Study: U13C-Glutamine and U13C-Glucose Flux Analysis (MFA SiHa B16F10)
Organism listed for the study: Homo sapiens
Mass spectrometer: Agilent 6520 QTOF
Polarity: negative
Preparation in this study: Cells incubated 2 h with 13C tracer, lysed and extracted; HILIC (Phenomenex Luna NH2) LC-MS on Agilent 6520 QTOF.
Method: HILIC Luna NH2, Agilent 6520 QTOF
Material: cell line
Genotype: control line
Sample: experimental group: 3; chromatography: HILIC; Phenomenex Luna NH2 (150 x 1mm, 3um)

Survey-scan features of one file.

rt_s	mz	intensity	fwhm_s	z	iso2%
1239	433.293	1.7e3	149	-	-
1239	578.812	1.4e3	8	-	-
1239	285.094	1.1e3	20	-	-
1240	159.893	1.1e3	90	-	-
1241	271.880	1.9e3	87	-	-
1242	350.860	3.0e3	62	-	-
1242	176.925	2.8e3	31	-	-
1242	348.852	1.7e3	34	-	-
1242	175.957	1.2e3	56	-	-
1243	344.032	1.4e3	20	-	-
1243	193.904	1.1e3	28	-	-
1244	285.047	1.6e3	47	-	-
1244	250.870	1.3e3	27	-	-
1244	255.233	1.2e3	38	-	-
1245	254.958	1.8e3	118	-	-
1245	447.275	1.3e3	102	-	-
1246	308.839	2.8e3	10	-	-
1246	248.971	1.7e3	68	-	-
1246	368.812	1.3e3	7	-	-
1247	428.836	1.3e3	29	-	-
1248	275.883	1.1e3	5	-	-
1249	252.866	1.2e3	25	-	-
1252	312.890	2.3e3	11	-	-
1252	230.860	2.2e3	67	-	-
1252	236.863	2.1e3	45	-	-
1254	254.897	2.5e3	23	-	-
1254	260.918	1.6e3	35	-	-
1254	254.956	1.6e3	15	-	-
1254	416.868	1.3e3	28	-	-
1254	271.096	1.1e3	12	-	-
1254	338.988	1.1e3	19	-	-
1255	308.837	2.7e3	100	-	-
1255	368.802	1.1e3	12	-	-
1256	157.123	1.1e3	16	-	-
1256	408.818	1.1e3	16	-	-
1257	374.855	1.5e3	12	-	-
1257	415.871	1.4e3	30	-	-
1257	134.935	1.3e3	76	-	-
1259	276.878	1.1e3	10	-	-
1260	330.898	2.3e3	20	-	-
1260	364.889	2.0e3	58	-	-
1261	275.881	1.4e3	20	-	-
1261	368.805	1.3e3	13	-	-
1262	288.910	2.2e3	22	-	-
1263	413.873	1.3e3	24	-	-
1265	271.882	1.8e3	70	-	-
1265	196.991	1.2e3	4	-	-
1266	469.871	1.7e3	22	-	-
1266	550.765	1.2e3	36	-	-
1267	453.898	1.9e3	17	-	-
1267	193.903	1.3e3	46	-	-
1268	431.916	3.5e3	22	-	-
1268	216.018	3.4e3	20	-	-
1268	332.865	1.3e3	32	-	-
1268	344.030	1.1e3	24	-	-
1268	416.874	1.1e3	16	-	-
1269	415.937	2.2e3	22	-	-
1269	351.950	1.7e3	24	-	-
1269	272.089	1.7e3	58	-	-
1269	351.857	1.1e3	39	-	-
1270	356.842	1.3e3	7	-	-
1270	392.956	1.2e3	18	-	-
1270	314.887	1.2e3	15	-	-
1271	176.929	3.9e3	24	-	-
1271	275.879	1.6e3	22	-	-
1271	208.070	1.3e3	65	-	-
1271	379.908	1.2e3	27	-	-
1271	408.827	1.1e3	18	-	-
1272	374.853	1.8e3	11	-	-
1273	193.052	1.1e3	13	-	-
1273	271.096	1.1e3	43	-	-
1275	150.944	2.2e3	33	-	-
1275	413.857	1.7e3	6	-	-
1275	134.970	1.3e3	12	-	-
1275	295.887	1.2e3	11	-	-
1275	459.309	1.1e3	65	-	-
1276	196.994	1.2e3	13	-	-
1277	177.031	1.4e3	14	-	-
1277	477.839	1.2e3	31	1	-
1278	428.837	1.3e3	38	-	-
1278	168.963	1.1e3	57	-	-
1279	190.902	1.1e3	8	-	-
1280	288.908	2.0e3	22	-	-
1280	559.937	1.9e3	27	-	-
1280	431.831	1.4e3	11	-	-
1281	581.926	1.4e3	19	-	-
1281	249.019	1.4e3	37	-	-
1282	350.861	2.8e3	10	1	-
1282	447.033	1.9e3	25	-	-
1282	399.861	1.6e3	27	-	-
1282	356.996	1.1e3	40	-	-
1283	543.957	2.1e3	22	-	-
1283	449.289	1.7e3	210	-	-
1284	479.973	1.5e3	23	-	-
1284	501.835	1.1e3	24	-	-
1285	275.882	1.6e3	16	-	-
1285	564.955	1.2e3	23	-	-
1285	191.020	1.1e3	49	-	-
1286	526.999	3.9e3	22	1	-
1286	439.876	2.3e3	33	-	-
1286	348.853	1.7e3	17	-	-
1286	177.035	1.5e3	19	-	-
1286	463.994	1.2e3	22	-	-
1287	195.030	1.8e3	19	-	-
1288	413.855	2.3e3	12	-	-
1288	374.856	2.1e3	12	-	-
1289	208.934	2.4e3	162	-	-
1289	580.812	1.4e3	25	-	-
1290	339.897	1.4e3	41	-	-
1290	595.781	1.1e3	32	-	-
1290	491.801	1.1e3	53	-	-
1293	458.830	1.9e3	33	-	-
1294	177.031	1.4e3	11	-	-
1294	368.803	1.3e3	37	-	-
1294	249.020	1.2e3	25	-	-
1294	208.069	1.1e3	51	-	-
1295	134.972	1.8e3	48	-	-
1295	579.815	1.7e3	31	-	-
1296	186.973	2.7e3	79	-	-
1297	374.853	2.1e3	9	-	-
1298	212.910	3.3e3	10	-	-
1298	174.059	2.2e3	163	-	-
1301	236.863	1.2e3	7	-	-
1301	332.870	1.1e3	9	-	-
1302	312.898	3.2e3	30	-	-
1302	259.921	2.7e3	81	-	-
1302	248.972	1.1e3	48	-	-
1303	557.177	1.4e3	34	1	-
1303	596.805	1.1e3	7	-	-
1304	413.824	2.5e3	14	-	-
1304	288.909	1.7e3	47	-	-
1304	193.054	1.4e3	11	-	-
1305	308.840	1.8e3	21	-	-
1305	296.882	1.1e3	56	-	-
1306	270.931	3.2e3	10	-	-
1307	264.008	1.4e3	56	-	-
1308	478.836	1.4e3	28	-	-
1309	195.031	2.0e3	55	-	-
1310	314.888	1.5e3	13	-	-
1311	233.044	1.7e3	19	-	-
1311	276.929	1.2e3	29	-	-
1312	373.863	1.3e3	131	-	-
1313	350.861	3.0e3	68	-	-
1313	330.847	2.4e3	78	-	-
1313	211.914	2.0e3	101	-	-
1313	368.808	1.1e3	12	-	-
1313	252.870	1.1e3	18	-	-
1314	317.892	1.1e3	17	-	-
1314	191.022	1.1e3	26	-	-
1315	491.804	1.2e3	10	-	-
1316	374.856	2.3e3	19	-	-
1317	983.009	1.2e3	11	-	-
1318	168.965	1.1e3	25	-	-
1319	442.869	1.9e3	60	-	-
1319	317.889	1.4e3	21	-	-
1320	330.898	2.5e3	40	1	-
1320	276.879	1.5e3	56	-	-
1320	168.962	1.2e3	8	-	-
1320	249.018	1.2e3	33	-	-
1321	176.926	3.2e3	43	-	-
1322	177.035	1.8e3	27	-	-
1323	595.788	1.4e3	38	-	-
1323	637.785	1.1e3	25	-	-
1324	312.983	1.7e3	23	-	-
1324	622.826	1.2e3	16	-	-
1325	150.942	1.8e3	94	-	-
1325	431.834	1.7e3	88	-	-
1325	198.954	1.4e3	63	-	-
1325	271.883	1.1e3	5	-	-
1326	452.819	1.1e3	9	-	-
1326	264.011	1.1e3	18	-	-
1327	595.793	1.5e3	25	-	-
1327	551.806	1.3e3	9	-	-
1327	416.270	1.2e3	87	-	-
1328	264.007	1.5e3	26	-	-
1328	252.866	1.3e3	5	-	-
1328	640.780	1.1e3	21	-	-
1331	216.916	1.1e3	45	-	-
1332	551.791	1.1e3	13	-	-
1332	434.971	1.1e3	76	-	-
1332	193.051	1.1e3	29	-	-
1333	499.842	2.2e3	34	-	-
1333	254.958	2.0e3	41	-	-
1334	196.993	1.3e3	33	-	-
1334	276.926	1.3e3	10	-	-
1335	285.097	1.3e3	37	-	-
1336	275.106	1.2e3	19	-	-
1338	356.995	1.4e3	49	-	-
1338	193.902	1.3e3	26	-	-
1339	330.849	2.2e3	7	-	-
1339	233.043	1.7e3	10	-	-
1339	276.882	1.6e3	20	-	-
1339	408.827	1.5e3	12	-	-
1339	613.785	1.1e3	36	-	-
1340	271.880	1.7e3	56	-	-
1341	312.986	1.6e3	18	-	-
1341	314.881	1.5e3	6	-	-
1341	356.851	1.2e3	7	-	-
1342	340.896	1.3e3	42	-	-
1342	255.232	1.1e3	88	-	-
1343	516.798	1.3e3	10	-	-
1344	551.194	1.2e3	22	-	-
1345	452.825	1.3e3	56	-	-
1345	208.073	1.1e3	8	-	-
1345	276.930	1.1e3	11	-	-
1346	150.940	1.3e3	8	-	-
1347	356.847	1.2e3	81	-	-
1348	597.822	1.4e3	9	-	-
1351	314.886	1.6e3	8	-	-
1352	264.006	1.2e3	7	-	-
1353	176.926	3.1e3	33	-	-
1353	270.931	2.6e3	5	-	-
1353	285.047	1.8e3	126	-	-
1353	516.799	1.2e3	5	-	-
1354	195.908	2.9e3	33	-	-
1354	355.854	1.1e3	78	-	-
1356	379.908	2.0e3	63	-	-
1356	551.800	1.3e3	13	-	-
1358	254.957	1.8e3	29	-	-
1359	330.896	2.2e3	12	-	-
1359	174.060	1.6e3	10	-	-
1359	516.817	1.2e3	13	-	-
1359	381.907	1.1e3	10	-	-
1359	264.010	1.1e3	5	-	-
1361	332.880	1.9e3	7	-	-
1361	551.816	1.3e3	27	-	-
1361	761.766	1.3e3	45	-	-
1361	597.813	1.2e3	14	-	-
1361	193.054	1.1e3	72	-	-
1361	288.908	1.1e3	18	-	-
1362	314.880	2.3e3	11	-	-
1362	332.874	1.6e3	21	-	-
1362	252.871	1.1e3	24	-	-
1363	276.926	1.2e3	21	-	-
1363	735.769	1.1e3	63	-	-
1364	276.879	1.7e3	39	-	-
1366	502.837	2.3e3	70	-	-
1366	198.955	1.1e3	21	-	-
1366	264.007	1.1e3	27	-	-
1366	356.850	1.1e3	5	-	-
1366	216.914	1.0e3	7	-	-
1367	350.859	2.7e3	60	-	-
1367	350.908	1.2e3	17	-	-
1367	285.096	1.1e3	21	-	-
1369	362.896	1.4e3	56	-	-
1371	296.880	1.3e3	27	-	-
1371	208.072	1.2e3	40	-	-
1371	392.849	1.1e3	14	-	-
1371	192.069	1.1e3	37	-	-
1372	374.854	2.7e3	91	-	-
1372	595.797	1.8e3	20	-	-
1372	233.043	1.8e3	7	-	-
1372	176.979	1.8e3	29	-	-
1373	330.847	2.7e3	61	-	-
1373	431.834	1.8e3	31	-	-
1373	177.037	1.5e3	64	-	-
1373	195.030	1.4e3	16	-	-
1374	176.896	2.5e3	8	-	-
1374	478.836	1.9e3	71	-	-
1374	436.969	1.9e3	133	-	-
1376	368.806	1.1e3	13	-	-
1378	379.908	2.6e3	241	-	-
1378	332.876	1.6e3	12	-	-
1378	681.789	1.5e3	9	-	-
1378	211.914	1.3e3	81	-	-
1378	598.818	1.1e3	62	-	-
1378	561.820	1.1e3	10	-	-
1379	699.797	1.2e3	14	-	-
1379	285.094	1.1e3	9	-	-
1380	491.797	1.2e3	10	-	-
1381	595.804	1.7e3	7	-	-
1382	176.927	3.0e3	21	-	-
1382	275.107	1.2e3	35	-	-
1382	330.996	1.1e3	11	-	-
1383	596.815	3.0e3	58	-	-
1383	330.898	2.3e3	137	-	-
1383	350.909	1.5e3	22	-	-
1384	285.099	1.1e3	16	-	-
1385	595.796	1.8e3	4	-	-
1385	168.963	1.4e3	73	-	-
1385	141.016	1.1e3	147	-	-
1386	254.954	1.6e3	16	-	-
1387	195.909	2.2e3	40	-	-
1387	408.827	1.7e3	130	-	-
1389	332.882	1.5e3	9	-	-
1390	356.994	2.0e3	170	1	-
1390	604.812	1.4e3	42	-	-
1390	623.819	1.3e3	19	-	-
1392	716.760	1.3e3	79	-	-
1392	356.846	1.2e3	56	-	-
1393	276.928	1.4e3	32	-	-
1393	198.954	1.3e3	26	-	-
1394	330.847	2.7e3	149	-	-
1394	253.020	2.1e3	151	-	-
1394	408.822	1.8e3	12	-	-
1394	233.043	1.7e3	33	-	-
1394	295.891	1.4e3	17	-	-
1394	275.104	1.2e3	24	-	-
1394	561.818	1.1e3	10	-	-
1395	538.804	1.3e3	139	-	-
1395	264.010	1.2e3	9	-	-
1396	452.824	1.5e3	61	-	-
1396	733.767	1.1e3	55	-	-
1397	413.856	3.9e3	17	-	-
1397	314.883	2.2e3	34	-	-
1399	501.838	3.7e3	272	-	-
1399	595.794	1.7e3	6	-	-
1399	521.850	1.3e3	16	-	-
1400	332.875	1.7e3	14	-	-
1401	621.823	1.7e3	62	-	-
1401	449.292	1.1e3	69	-	-
1402	622.822	2.6e3	266	-	-
1402	502.837	2.6e3	211	-	-
1403	442.870	3.2e3	269	-	-
1403	551.811	1.4e3	38	-	-
1403	604.812	1.4e3	105	-	-
1403	561.812	1.3e3	48	-	-
1403	362.896	1.2e3	38	-	-
1404	260.919	3.0e3	153	-	-
1404	276.880	1.9e3	38	-	-
1404	320.886	1.5e3	121	-	-
1405	176.927	2.9e3	21	-	-
1406	516.819	1.7e3	31	-	-
1406	674.790	1.2e3	81	-	-
1406	742.758	1.2e3	69	-	-
1407	348.858	2.1e3	67	-	-
1407	272.089	1.2e3	26	-	-
1408	374.858	2.0e3	16	-	-
1408	521.844	1.5e3	67	-	-
1409	392.849	1.3e3	29	-	-
1409	804.768	1.2e3	83	-	-
1409	786.757	1.1e3	56	-	-
1409	196.990	1.1e3	13	-	-
1411	312.986	2.0e3	98	-	-
1411	271.880	1.3e3	92	-	-
1412	195.936	1.1e3	9	-	-
1413	276.880	2.1e3	27	-	-
1413	175.956	1.4e3	65	-	-
1414	596.818	3.3e3	56	1	36
1414	376.853	1.1e3	54	-	-
1416	332.880	1.7e3	48	-	-
1416	956.974	1.6e3	245	-	-
1416	521.846	1.6e3	198	-	-
1416	350.909	1.2e3	14	-	-
1418	699.799	1.4e3	20	-	-
1418	296.880	1.3e3	36	-	-
1421	551.813	1.6e3	24	-	-
1421	699.794	1.5e3	107	-	-
1421	452.822	1.4e3	31	-	-
1421	422.862	1.4e3	94	-	-
1421	350.915	1.2e3	8	-	-
1421	576.821	1.2e3	57	-	-
1422	544.846	1.6e3	180	-	-
1422	177.035	1.3e3	10	-	-
1423	198.954	1.3e3	81	-	-
1423	252.920	1.1e3	7	-	-
1424	319.886	1.9e3	11	-	-
1424	264.010	1.2e3	17	-	-
1424	864.737	1.1e3	76	-	-
1425	340.894	1.6e3	121	-	-
1425	452.827	1.4e3	8	-	-
1425	684.787	1.4e3	186	-	-
1427	400.861	1.9e3	299	-	-
1427	613.784	1.4e3	142	-	-
1427	459.829	1.4e3	115	-	-
1427	698.760	1.1e3	29	-	-
1428	621.824	1.7e3	109	-	-
1430	762.765	1.5e3	238	1	28
1431	308.076	1.5e3	8	-	-
1432	701.797	1.2e3	77	-	-
1432	120.037	1.1e3	33	-	-
1433	317.891	2.2e3	127	-	-
1433	176.975	1.3e3	18	-	-
1434	560.806	2.8e3	277	-	-
1434	408.830	1.7e3	11	-	-
1434	254.958	1.7e3	8	-	-
1434	350.908	1.3e3	15	-	-
1435	260.918	2.8e3	11	-	-
1435	374.852	2.6e3	149	-	-
1435	208.071	1.3e3	27	-	-
1436	623.822	1.4e3	133	-	-
1436	285.097	1.3e3	26	-	-
1437	390.814	1.3e3	25	-	-
1437	177.039	1.3e3	12	-	-
1438	174.057	1.6e3	13	-	-
1438	330.996	1.2e3	77	-	-
1438	512.794	1.2e3	9	-	-
1439	314.881	2.4e3	29	-	-
1439	681.792	2.3e3	251	-	-
1439	452.827	1.5e3	7	-	-
1439	312.835	1.1e3	21	-	-
1441	233.042	1.5e3	9	-	-
1442	698.762	1.1e3	23	-	-
1443	392.848	1.2e3	6	-	-
1443	373.862	1.2e3	45	-	-
1443	561.813	1.1e3	12	-	-
1445	208.936	1.3e3	14	-	-
1445	543.846	1.1e3	52	-	-
1446	682.789	3.2e3	253	-	-
1446	176.979	1.6e3	21	-	-
